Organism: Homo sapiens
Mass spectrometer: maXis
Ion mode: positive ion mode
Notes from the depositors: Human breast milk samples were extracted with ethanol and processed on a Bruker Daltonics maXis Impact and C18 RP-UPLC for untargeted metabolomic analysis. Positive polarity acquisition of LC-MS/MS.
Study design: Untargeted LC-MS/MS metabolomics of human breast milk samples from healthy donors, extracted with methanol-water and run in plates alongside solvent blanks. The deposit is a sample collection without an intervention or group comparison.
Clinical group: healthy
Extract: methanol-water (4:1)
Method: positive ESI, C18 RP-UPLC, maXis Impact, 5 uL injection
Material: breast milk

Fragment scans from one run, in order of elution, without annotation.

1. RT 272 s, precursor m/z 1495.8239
180.1005, 246
182.1145, 211
183.1498, 195
263.1721, 217
265.1966, 213
291.1705, 852
293.1873, 1000
294.1873, 263
303.1720, 321
321.1787, 853
322.1837, 280
339.1930, 146
354.1852, 256
388.2217, 240
400.2213, 146
501.3082, 318
502.3129, 327
519.2582, 162
531.3177, 564
532.3196, 178
552.3200, 200
1437.2986, 172
1441.0521, 199
1441.2859, 261
1441.3447, 254
1441.5555, 325
1441.8131, 251
1442.0496, 161

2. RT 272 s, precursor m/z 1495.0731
180.0983, 130
211.1426, 112
226.1182, 105
263.1747, 310
291.1702, 433
293.1847, 601
303.1695, 171
321.1811, 1000
322.1823, 231
329.2082, 97
388.2252, 115
418.2312, 247
453.2475, 225
501.3102, 237
503.3170, 123
531.3210, 311
552.3198, 169
553.3090, 107
862.4664, 147
1143.6725, 105
1434.0443, 105
1441.0704, 178
1441.3081, 163
1441.5643, 285
1441.8179, 251
1442.0864, 186
1442.3165, 210
1486.3162, 121

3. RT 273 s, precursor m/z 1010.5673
143.1194, 311
169.1329, 956
171.1112, 354
183.1485, 722
197.1270, 786
205.1188, 830
211.1427, 336
230.1141, 562
252.1080, 317
280.1647, 727
282.1794, 330
298.1760, 417
325.1865, 1000
396.2254, 680
397.2306, 354
415.2549, 325
426.2324, 679
509.3080, 682
566.3262, 374
572.3262, 573
572.8292, 558
622.3916, 499
729.4069, 433
740.3779, 347
792.4975, 327
862.4830, 690
863.4824, 341
933.5056, 369

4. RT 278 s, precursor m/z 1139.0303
183.1488, 837
184.1526, 202
185.1634, 635
198.1233, 287
205.1116, 196
211.1423, 843
213.1580, 751
214.1604, 175
226.1174, 597
228.1424, 162
310.2115, 1000
311.2187, 285
325.1879, 179
354.1753, 490
395.3035, 284
408.2243, 193
415.2504, 326
423.2959, 565
436.2529, 188
453.2468, 624
454.2471, 235
552.3162, 507
553.3149, 230
666.3560, 154
682.3770, 160
762.4528, 191
862.4702, 187
863.4703, 185

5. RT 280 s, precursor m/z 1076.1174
136.0757, 71
183.1491, 155
201.1411, 76
213.1596, 285
215.1385, 1000
216.1433, 112
226.1251, 256
261.1244, 91
285.1649, 112
354.1817, 179
360.2048, 71
378.2005, 182
379.2030, 105
395.3014, 74
419.1904, 75
454.2388, 69
553.3008, 86
569.9321, 79
577.3011, 163
622.3948, 77
644.0132, 127
711.4008, 87
812.4265, 68
820.6577, 68
821.8994, 95
844.4656, 79
885.9882, 78
929.5421, 82

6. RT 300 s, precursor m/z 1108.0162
115.0844, 130
159.0930, 101
169.1308, 105
183.1495, 209
197.1281, 124
199.1441, 160
211.1432, 265
226.1182, 1000
228.1327, 101
260.1035, 130
311.2122, 105
323.1663, 248
324.2286, 140
327.1682, 187
345.1735, 236
388.1594, 105
436.2559, 362
466.2403, 107
507.2241, 143
579.3396, 105
624.3696, 138
729.4089, 130
753.4321, 105
850.4733, 120
903.0109, 121
905.4963, 105
1059.6163, 126
1060.6255, 110

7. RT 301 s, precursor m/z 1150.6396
101.0699, 109
129.1010, 119
183.1458, 202
198.1292, 151
211.1435, 275
226.1175, 1000
227.1208, 93
323.1728, 195
325.1786, 116
327.1701, 115
341.1843, 160
342.1815, 89
408.2641, 90
436.2588, 287
453.2507, 102
511.2917, 158
533.3132, 90
598.3000, 154
599.3154, 111
604.3325, 92
623.4054, 90
624.3764, 208
691.3415, 94
834.4960, 93
887.4670, 101
905.4810, 106
946.5491, 102
1143.6486, 112

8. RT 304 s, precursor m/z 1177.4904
183.1480, 168
198.1226, 84
211.1435, 169
226.1179, 1000
227.1179, 94
309.1542, 86
323.1695, 208
324.1600, 80
327.1694, 108
341.1809, 938
342.1874, 163
436.2534, 325
437.2555, 101
440.2522, 116
511.2874, 183
533.3056, 82
598.3052, 116
624.3701, 186
640.3793, 100
721.4201, 87
788.4178, 81
887.4788, 176
905.4799, 213
906.4852, 106
907.5005, 81
946.5359, 113
1059.6217, 157
1060.6091, 110

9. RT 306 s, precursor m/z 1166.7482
110.0714, 185
183.1482, 606
198.1211, 177
211.1437, 497
226.1177, 1000
257.1230, 184
309.1572, 189
323.1707, 317
327.1647, 291
339.2024, 248
354.1755, 193
408.2580, 212
436.2541, 494
453.2448, 191
470.2446, 246
511.2876, 302
598.3046, 380
624.3672, 291
640.3763, 447
640.8826, 242
697.3651, 210
753.4456, 191
862.4781, 206
893.4901, 239
946.5284, 208
1016.0727, 214
1059.6221, 250
1143.6533, 247

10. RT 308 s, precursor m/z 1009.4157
183.1481, 319
198.1228, 233
211.1439, 528
226.1186, 1000
245.1267, 118
260.1054, 170
309.1552, 139
323.1745, 320
324.1627, 141
325.1824, 124
327.1648, 162
339.2023, 159
341.1810, 383
342.1784, 133
344.1971, 158
354.1739, 206
436.2551, 365
437.2538, 119
470.2443, 157
507.2238, 168
511.2912, 171
527.3184, 181
533.3065, 118
598.3079, 183
624.3678, 134
697.3712, 127
905.4922, 183
946.5292, 170

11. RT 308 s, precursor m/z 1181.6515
183.1481, 154
184.1519, 154
198.1244, 203
211.1432, 218
226.1190, 1000
227.1302, 145
257.1212, 183
323.1692, 188
327.1660, 168
341.1797, 535
342.1852, 200
397.2254, 141
408.2546, 195
436.2561, 377
437.2731, 133
452.2804, 129
470.2445, 156
473.7779, 150
507.2373, 149
511.2835, 172
598.3027, 151
624.3652, 252
640.3752, 136
697.3780, 196
720.3825, 145
905.4849, 146
1059.6121, 151
1060.6339, 155

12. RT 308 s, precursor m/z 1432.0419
183.1476, 300
198.1212, 169
211.1420, 264
226.1188, 1000
226.1541, 183
261.1325, 121
282.1770, 151
323.1722, 297
324.1722, 124
325.1790, 138
327.1653, 184
436.2595, 283
440.2521, 160
442.2731, 130
452.2856, 128
470.2411, 149
507.2302, 158
599.3066, 126
609.3485, 133
624.3686, 150
625.3714, 136
640.3719, 159
697.3728, 133
722.4333, 155
1190.4290, 130
1199.6732, 127
1354.4431, 122
1430.2456, 155
